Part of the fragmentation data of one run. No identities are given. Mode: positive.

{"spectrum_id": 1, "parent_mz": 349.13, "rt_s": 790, "ions": [[234.757, 2], [220.100, 4], [220.079, 100], [186.091, 31], [158.060, 3], [130.050, 4], [116.071, 4], [88.040, 3], [86.097, 3], [84.081, 2], [70.066, 5]]}

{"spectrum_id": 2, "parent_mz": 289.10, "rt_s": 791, "ions": [[289.100, 98], [272.128, 3], [225.123, 12], [199.087, 7], [189.123, 3], [166.815, 2], [158.060, 12], [158.045, 9], [143.118, 10], [140.034, 2], [132.102, 50], [130.050, 4], [116.071, 2], [112.040, 4], [101.024, 8], [86.097, 100], [72.081, 2], [70.066, 3]]}

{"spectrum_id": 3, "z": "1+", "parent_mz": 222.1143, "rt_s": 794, "ions": [[222.113, 100], [204.102, 60], [176.107, 64], [164.071, 19], [162.091, 2], [146.060, 2], [136.076, 2]]}

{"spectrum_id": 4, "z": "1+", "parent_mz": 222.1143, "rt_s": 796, "ions": [[222.113, 100], [204.102, 60], [176.107, 69], [164.071, 22], [146.060, 2], [136.076, 2]]}

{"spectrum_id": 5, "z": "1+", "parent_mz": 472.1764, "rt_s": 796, "ions": [[263.103, 100], [224.272, 6], [206.081, 8], [203.082, 6], [174.091, 56], [155.067, 5], [148.076, 92], [136.076, 39], [107.050, 6], [70.066, 11], [63.079, 4]]}

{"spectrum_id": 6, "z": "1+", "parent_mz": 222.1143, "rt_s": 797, "ions": [[222.113, 100], [204.102, 56], [176.107, 73], [164.071, 19], [146.060, 2], [136.076, 2]]}

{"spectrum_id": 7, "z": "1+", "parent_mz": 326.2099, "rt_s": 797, "ions": [[326.208, 94], [309.182, 34], [281.183, 7], [280.202, 22], [252.070, 9], [213.125, 13], [198.113, 7], [195.113, 100], [195.067, 6], [167.118, 81], [165.055, 5], [152.107, 8], [150.092, 32], [114.866, 6], [96.040, 5], [88.124, 5], [86.097, 10], [84.082, 86], [84.046, 6], [82.066, 22], [79.901, 5], [70.066, 20]]}

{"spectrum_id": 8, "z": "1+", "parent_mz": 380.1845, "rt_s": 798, "ions": [[374.156, 6], [281.114, 23], [233.120, 6], [215.103, 8], [187.108, 34], [169.098, 14], [166.087, 28], [120.081, 25], [88.078, 6], [86.097, 11], [83.027, 5], [72.082, 100], [70.066, 14], [67.069, 6], [51.031, 5]]}

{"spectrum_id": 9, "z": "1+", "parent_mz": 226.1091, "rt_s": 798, "ions": [[226.108, 100], [208.133, 4], [208.097, 50], [190.087, 2], [180.102, 3], [164.107, 3], [162.091, 1], [138.092, 36], [137.084, 1], [110.097, 5]]}

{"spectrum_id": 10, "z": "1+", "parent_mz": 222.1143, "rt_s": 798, "ions": [[222.113, 100], [204.102, 56], [176.107, 71], [164.071, 20], [146.060, 2], [136.076, 2]]}

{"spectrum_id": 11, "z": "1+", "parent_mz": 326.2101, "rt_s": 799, "ions": [[326.207, 97], [309.182, 33], [308.197, 8], [281.186, 5], [280.202, 25], [253.119, 5], [218.056, 3], [217.838, 4], [213.123, 7], [195.113, 100], [195.068, 5], [177.103, 3], [171.976, 3], [167.118, 66], [150.091, 27], [129.102, 4], [116.071, 4], [86.097, 5], [84.082, 78], [82.066, 20], [72.082, 4], [70.066, 13]]}

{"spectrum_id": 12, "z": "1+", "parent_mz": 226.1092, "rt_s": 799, "ions": [[226.108, 100], [208.133, 3], [208.097, 57], [190.086, 4], [180.102, 3], [164.107, 2], [138.092, 40], [137.083, 2], [110.097, 8]]}

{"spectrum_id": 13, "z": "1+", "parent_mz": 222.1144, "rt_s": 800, "ions": [[222.113, 100], [204.102, 55], [176.107, 71], [164.071, 19], [146.060, 2], [136.076, 2]]}

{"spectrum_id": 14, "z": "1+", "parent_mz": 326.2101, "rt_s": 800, "ions": [[326.208, 100], [309.181, 49], [308.195, 7], [280.203, 20], [273.101, 3], [263.175, 4], [213.124, 19], [199.026, 3], [198.113, 12], [195.113, 92], [167.118, 82], [166.827, 4], [150.092, 29], [149.107, 5], [148.032, 4], [104.115, 3], [86.097, 12], [84.082, 69], [82.066, 20], [70.066, 15], [68.921, 3], [54.077, 3]]}

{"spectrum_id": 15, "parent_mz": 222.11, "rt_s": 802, "ions": [[222.113, 100], [204.102, 56], [176.107, 71], [164.071, 19], [146.060, 2], [136.076, 1]]}

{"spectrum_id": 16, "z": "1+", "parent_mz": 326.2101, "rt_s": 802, "ions": [[326.208, 100], [309.180, 43], [308.196, 6], [281.188, 5], [280.201, 29], [263.176, 4], [253.120, 4], [235.046, 3], [225.124, 4], [213.123, 14], [198.113, 4], [195.113, 97], [178.087, 5], [167.118, 83], [150.092, 29], [149.107, 4], [129.103, 4], [86.097, 5], [84.082, 81], [82.066, 23], [72.082, 3], [70.066, 14]]}

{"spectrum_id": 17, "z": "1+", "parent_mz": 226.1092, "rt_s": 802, "ions": [[226.108, 100], [208.133, 5], [208.097, 57], [190.087, 3], [180.102, 4], [164.107, 3], [162.092, 2], [138.092, 39], [137.084, 2], [110.097, 6]]}

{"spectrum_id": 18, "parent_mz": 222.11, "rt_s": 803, "ions": [[222.113, 100], [204.102, 56], [176.107, 72], [164.071, 21], [146.060, 3], [110.072, 2]]}

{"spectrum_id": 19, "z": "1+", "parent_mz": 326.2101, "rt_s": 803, "ions": [[326.208, 91], [309.181, 34], [308.198, 11], [290.187, 3], [281.185, 5], [280.202, 27], [280.174, 3], [263.175, 4], [253.119, 3], [225.122, 3], [213.124, 15], [196.133, 3], [195.113, 100], [178.087, 10], [167.118, 82], [150.092, 32], [149.108, 5], [86.098, 4], [84.082, 73], [82.066, 18], [70.066, 10], [60.915, 3]]}

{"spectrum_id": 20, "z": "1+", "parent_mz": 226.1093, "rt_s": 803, "ions": [[226.108, 100], [208.132, 11], [208.097, 53], [190.087, 3], [180.102, 3], [164.107, 3], [138.092, 40], [137.084, 3], [110.097, 6]]}

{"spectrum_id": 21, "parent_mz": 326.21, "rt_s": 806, "ions": [[326.207, 100], [309.180, 37], [308.195, 8], [290.188, 6], [280.202, 25], [225.124, 6], [213.123, 12], [195.113, 91], [167.118, 89], [150.092, 19], [120.081, 5], [116.071, 7], [102.890, 5], [86.097, 11], [84.082, 82], [84.045, 5], [82.066, 23], [70.066, 10], [58.085, 4]]}

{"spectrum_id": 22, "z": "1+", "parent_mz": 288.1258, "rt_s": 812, "ions": [[288.123, 100], [270.113, 21], [252.102, 19], [252.072, 1], [242.085, 2], [230.040, 1], [228.102, 11], [226.122, 3], [224.107, 4], [194.082, 3], [141.067, 1], [136.923, 1], [116.071, 1], [86.097, 2], [74.942, 1], [70.066, 1], [62.029, 1]]}

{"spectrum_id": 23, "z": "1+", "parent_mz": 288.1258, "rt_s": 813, "ions": [[288.123, 100], [270.112, 19], [252.102, 19], [242.128, 1], [242.084, 2], [228.102, 10], [226.122, 3], [224.108, 4], [194.082, 2], [141.066, 3], [111.879, 1], [86.097, 1], [84.081, 1], [70.066, 1], [66.084, 1]]}

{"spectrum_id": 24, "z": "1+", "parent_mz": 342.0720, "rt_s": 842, "ions": [[308.855, 2], [306.048, 100], [294.048, 68], [291.025, 26], [279.025, 14], [276.053, 18], [264.055, 20], [263.044, 4], [259.052, 3], [258.044, 16], [249.032, 2], [248.060, 4], [247.053, 9], [246.045, 13], [243.077, 9], [231.084, 3], [129.103, 3], [112.148, 2], [86.098, 2], [84.082, 3], [84.045, 3], [70.066, 3]]}

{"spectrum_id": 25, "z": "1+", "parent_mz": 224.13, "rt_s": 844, "ions": [[224.128, 100], [206.118, 25], [200.972, 1], [196.133, 4], [188.107, 1], [182.082, 3], [178.123, 13], [178.099, 1], [172.953, 2], [164.071, 28], [155.975, 1], [154.086, 3], [152.071, 9], [136.076, 3], [121.065, 1], [120.081, 6], [98.060, 1], [93.071, 3], [86.061, 4], [84.081, 1], [71.050, 4], [70.066, 5]]}

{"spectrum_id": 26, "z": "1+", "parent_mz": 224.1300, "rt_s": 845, "ions": [[224.128, 100], [206.118, 34], [196.133, 4], [188.107, 1], [182.081, 1], [178.123, 13], [177.957, 2], [172.953, 1], [164.071, 30], [155.974, 1], [154.087, 2], [152.071, 10], [150.092, 1], [138.091, 1], [136.076, 2], [120.081, 6], [93.071, 3], [86.061, 4], [84.082, 1], [82.066, 1], [71.050, 4], [70.066, 7]]}

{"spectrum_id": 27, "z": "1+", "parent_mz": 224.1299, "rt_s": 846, "ions": [[224.128, 100], [217.981, 1], [206.118, 29], [200.973, 1], [196.133, 4], [188.108, 1], [182.080, 1], [178.123, 13], [177.956, 1], [172.952, 1], [164.071, 26], [154.086, 3], [152.071, 8], [150.092, 1], [136.076, 1], [120.081, 3], [109.065, 1], [93.070, 1], [86.061, 4], [71.050, 3], [70.066, 6]]}

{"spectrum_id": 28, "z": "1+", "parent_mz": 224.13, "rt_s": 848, "ions": [[224.128, 100], [206.118, 37], [200.973, 2], [196.133, 1], [178.124, 11], [177.957, 2], [172.953, 2], [164.071, 28], [155.975, 2], [154.087, 1], [152.071, 9], [151.935, 1], [136.076, 3], [120.081, 5], [96.077, 1], [86.061, 2], [84.082, 1], [71.050, 2], [70.066, 5]]}

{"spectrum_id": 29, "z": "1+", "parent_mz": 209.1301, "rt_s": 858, "ions": [[209.129, 100], [203.938, 1], [191.118, 43], [181.134, 33], [163.123, 44], [153.139, 36], [150.111, 2], [137.107, 7], [125.071, 2], [124.113, 6], [113.071, 7], [111.093, 1], [69.071, 1]]}

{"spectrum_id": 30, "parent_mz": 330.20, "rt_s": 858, "ions": [[213.124, 12], [126.092, 100], [86.097, 3], [84.082, 14], [72.082, 2], [70.066, 2]]}

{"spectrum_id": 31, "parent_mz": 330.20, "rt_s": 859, "ions": [[213.123, 14], [185.129, 5], [126.092, 100], [86.097, 4], [84.081, 11]]}

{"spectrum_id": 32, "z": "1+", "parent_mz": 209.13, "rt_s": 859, "ions": [[209.129, 100], [191.118, 37], [181.134, 45], [163.123, 41], [153.139, 57], [137.107, 3], [125.072, 2], [124.112, 7], [114.055, 1], [113.071, 6], [106.889, 1]]}

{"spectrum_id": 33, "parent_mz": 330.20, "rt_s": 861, "ions": [[213.124, 13], [185.128, 4], [126.092, 100], [86.097, 4], [84.082, 13]]}

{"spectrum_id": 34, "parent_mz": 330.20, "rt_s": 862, "ions": [[213.123, 16], [185.129, 4], [126.092, 100], [116.072, 2], [86.098, 3], [84.082, 14], [70.066, 3]]}

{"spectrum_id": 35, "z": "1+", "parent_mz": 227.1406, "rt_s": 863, "ions": [[227.139, 100], [209.129, 9], [199.087, 15], [181.134, 10], [181.097, 3], [154.123, 3], [114.092, 8], [114.056, 11], [86.097, 99], [86.061, 9]]}

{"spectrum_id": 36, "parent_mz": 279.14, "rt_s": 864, "ions": [[262.090, 14], [261.124, 5], [237.123, 54], [220.098, 5], [212.765, 4], [192.102, 8], [191.118, 96], [182.079, 29], [178.110, 5], [176.107, 66], [175.123, 100], [149.024, 15], [148.112, 35], [146.096, 5], [138.053, 18], [134.097, 19], [128.071, 4], [122.061, 7], [120.081, 5], [86.097, 4], [84.082, 18], [83.087, 5]]}

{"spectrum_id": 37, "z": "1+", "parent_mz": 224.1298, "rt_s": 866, "ions": [[224.128, 100], [206.118, 26], [200.972, 1], [188.107, 6], [178.123, 47], [172.953, 1], [164.071, 5], [148.076, 3]]}

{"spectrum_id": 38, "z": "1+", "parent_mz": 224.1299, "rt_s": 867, "ions": [[224.128, 100], [206.118, 28], [200.973, 1], [188.107, 5], [178.123, 44], [177.957, 1], [164.071, 5], [148.076, 1]]}

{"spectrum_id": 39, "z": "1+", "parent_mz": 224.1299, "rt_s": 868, "ions": [[224.128, 100], [206.118, 26], [188.107, 7], [178.123, 45], [164.071, 4], [160.112, 1], [148.076, 1]]}

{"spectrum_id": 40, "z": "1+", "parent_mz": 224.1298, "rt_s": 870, "ions": [[224.128, 100], [206.118, 25], [188.107, 6], [180.102, 1], [178.123, 42], [164.071, 4], [150.091, 1], [148.076, 1]]}

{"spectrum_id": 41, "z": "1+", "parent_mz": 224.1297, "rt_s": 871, "ions": [[224.128, 100], [206.118, 25], [200.973, 1], [188.107, 5], [180.102, 1], [178.123, 38], [172.953, 1], [164.071, 5], [160.111, 1], [159.970, 1], [155.975, 1], [154.087, 1], [153.066, 1], [150.091, 1], [148.076, 1]]}

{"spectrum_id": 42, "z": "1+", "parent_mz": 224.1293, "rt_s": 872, "ions": [[224.128, 100], [206.118, 23], [200.973, 1], [188.107, 5], [182.082, 1], [180.102, 4], [178.123, 33], [178.099, 1], [164.071, 4], [155.975, 2], [150.092, 3], [148.076, 1], [136.076, 1]]}

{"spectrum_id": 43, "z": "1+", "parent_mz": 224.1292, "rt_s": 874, "ions": [[224.128, 100], [206.118, 26], [200.973, 1], [199.772, 1], [188.108, 4], [182.082, 2], [180.102, 4], [178.123, 29], [177.957, 1], [172.952, 1], [168.066, 1], [164.071, 6], [159.970, 1], [155.975, 2], [150.092, 2], [148.075, 1]]}

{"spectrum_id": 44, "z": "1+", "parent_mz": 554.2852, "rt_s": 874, "ions": [[386.252, 7], [338.171, 52], [254.173, 7], [243.874, 7], [223.145, 26], [217.119, 100], [213.891, 6], [195.149, 27], [182.054, 8], [167.155, 54], [160.165, 7], [141.924, 8], [70.066, 69], [68.101, 6]]}

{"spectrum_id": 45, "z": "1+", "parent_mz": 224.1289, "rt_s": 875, "ions": [[224.128, 100], [206.118, 25], [200.973, 2], [190.964, 2], [188.107, 8], [182.081, 3], [180.102, 9], [178.123, 16], [177.957, 2], [172.952, 2], [164.071, 2], [155.975, 2], [154.087, 2], [152.071, 2], [150.091, 3], [149.961, 2], [136.076, 1], [127.129, 1]]}

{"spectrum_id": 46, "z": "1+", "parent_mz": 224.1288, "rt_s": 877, "ions": [[224.128, 100], [206.118, 28], [200.973, 2], [188.108, 4], [180.102, 4], [178.123, 11], [177.957, 3], [164.070, 4], [160.113, 3], [155.975, 3], [150.091, 3], [138.091, 2]]}

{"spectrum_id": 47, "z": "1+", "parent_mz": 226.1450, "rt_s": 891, "ions": [[226.144, 100], [208.133, 49], [190.123, 1], [166.087, 4], [154.086, 1], [138.091, 30], [83.086, 1], [71.050, 6]]}

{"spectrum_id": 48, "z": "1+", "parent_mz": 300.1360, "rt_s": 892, "ions": [[300.134, 33], [282.124, 100], [277.329, 2], [254.129, 28], [231.066, 2], [185.071, 11], [179.082, 13], [175.087, 39], [167.082, 23], [158.061, 4], [157.076, 26], [155.082, 35], [150.079, 3], [146.061, 9], [139.087, 19], [130.066, 4], [113.071, 3], [86.097, 2], [84.082, 2], [70.066, 31]]}

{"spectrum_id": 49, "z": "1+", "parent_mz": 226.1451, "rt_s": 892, "ions": [[226.144, 100], [208.133, 46], [190.123, 1], [166.087, 4], [138.092, 27], [71.050, 5]]}

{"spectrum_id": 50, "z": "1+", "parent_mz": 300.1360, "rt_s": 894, "ions": [[300.135, 38], [282.124, 100], [254.128, 25], [185.072, 10], [179.082, 8], [175.087, 37], [167.082, 23], [158.060, 2], [157.076, 18], [155.082, 24], [150.078, 2], [146.061, 8], [139.087, 20], [130.066, 7], [120.081, 2], [113.072, 2], [86.097, 3], [84.082, 2], [70.066, 30]]}

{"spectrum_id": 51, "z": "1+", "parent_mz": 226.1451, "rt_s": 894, "ions": [[226.144, 100], [208.133, 49], [166.087, 5], [138.092, 29], [96.045, 1], [83.086, 2], [71.050, 7]]}

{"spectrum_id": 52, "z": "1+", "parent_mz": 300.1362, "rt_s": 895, "ions": [[300.134, 29], [282.124, 100], [277.070, 2], [254.129, 26], [185.071, 8], [179.082, 9], [175.087, 35], [167.082, 20], [158.060, 5], [157.076, 20], [155.082, 24], [150.079, 2], [146.060, 7], [139.087, 15], [130.066, 5], [113.071, 3], [70.066, 26]]}

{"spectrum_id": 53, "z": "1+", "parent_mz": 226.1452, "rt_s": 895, "ions": [[226.144, 100], [208.133, 52], [166.086, 4], [138.092, 30], [96.045, 1], [83.086, 1], [71.050, 6]]}

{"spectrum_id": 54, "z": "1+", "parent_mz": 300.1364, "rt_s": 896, "ions": [[300.134, 36], [282.124, 100], [272.138, 3], [254.129, 27], [185.072, 10], [179.081, 10], [175.087, 40], [167.082, 24], [158.061, 3], [157.076, 18], [155.082, 30], [146.061, 7], [139.087, 19], [130.065, 3], [120.081, 3], [113.072, 6], [70.066, 29]]}

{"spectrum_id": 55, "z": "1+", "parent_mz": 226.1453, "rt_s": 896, "ions": [[226.144, 100], [208.133, 50], [190.123, 2], [166.087, 4], [138.092, 30], [96.045, 1], [83.086, 2], [71.050, 5]]}

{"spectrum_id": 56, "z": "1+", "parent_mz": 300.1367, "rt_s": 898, "ions": [[300.135, 33], [282.124, 100], [272.140, 2], [254.129, 25], [185.071, 8], [179.082, 8], [175.087, 29], [167.082, 19], [158.060, 2], [157.076, 18], [155.082, 24], [146.060, 5], [139.087, 17], [130.066, 2], [120.082, 2], [70.066, 23]]}

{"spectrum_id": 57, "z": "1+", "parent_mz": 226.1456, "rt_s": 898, "ions": [[226.144, 100], [208.133, 46], [190.122, 2], [166.086, 2], [138.092, 27], [71.050, 6]]}

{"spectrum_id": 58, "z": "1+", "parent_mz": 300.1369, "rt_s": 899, "ions": [[300.134, 37], [282.124, 100], [254.129, 22], [197.038, 3], [185.071, 14], [179.082, 5], [175.087, 39], [167.082, 23], [157.076, 17], [155.082, 30], [146.061, 5], [139.087, 18], [130.065, 8], [113.071, 4], [86.098, 3], [84.081, 3], [70.066, 35]]}

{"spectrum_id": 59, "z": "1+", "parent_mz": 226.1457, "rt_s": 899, "ions": [[226.144, 100], [220.906, 1], [208.133, 46], [196.929, 1], [190.124, 1], [166.087, 4], [138.092, 22], [120.045, 3], [83.087, 1], [71.050, 5]]}

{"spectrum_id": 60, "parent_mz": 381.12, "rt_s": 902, "ions": [[258.059, 17], [252.070, 4], [218.081, 100], [194.045, 69], [176.035, 7], [175.119, 6], [130.051, 4], [95.074, 4], [86.098, 5], [84.081, 4], [70.066, 8], [52.943, 3]]}

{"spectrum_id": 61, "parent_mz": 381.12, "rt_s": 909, "ions": [[260.240, 4], [258.058, 13], [218.082, 100], [194.045, 61], [148.042, 3], [86.097, 4], [84.082, 4], [83.085, 3], [70.066, 6], [70.029, 3], [53.966, 3]]}

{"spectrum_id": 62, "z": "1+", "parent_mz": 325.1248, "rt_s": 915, "ions": [[271.762, 5], [266.959, 5], [224.165, 4], [194.064, 100], [152.053, 30], [120.081, 5], [70.066, 12]]}

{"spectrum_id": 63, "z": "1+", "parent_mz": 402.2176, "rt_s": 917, "ions": [[402.214, 100], [343.166, 4], [291.134, 6], [221.140, 12], [195.161, 2], [193.145, 16], [128.082, 6], [112.088, 51], [70.066, 95]]}

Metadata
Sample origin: Streptomyces coelicolor
Acquired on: Diones UltiMate 3000
Preparation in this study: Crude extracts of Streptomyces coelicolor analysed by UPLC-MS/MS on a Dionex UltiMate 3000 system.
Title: Streptomyces data August 2019
MassIVE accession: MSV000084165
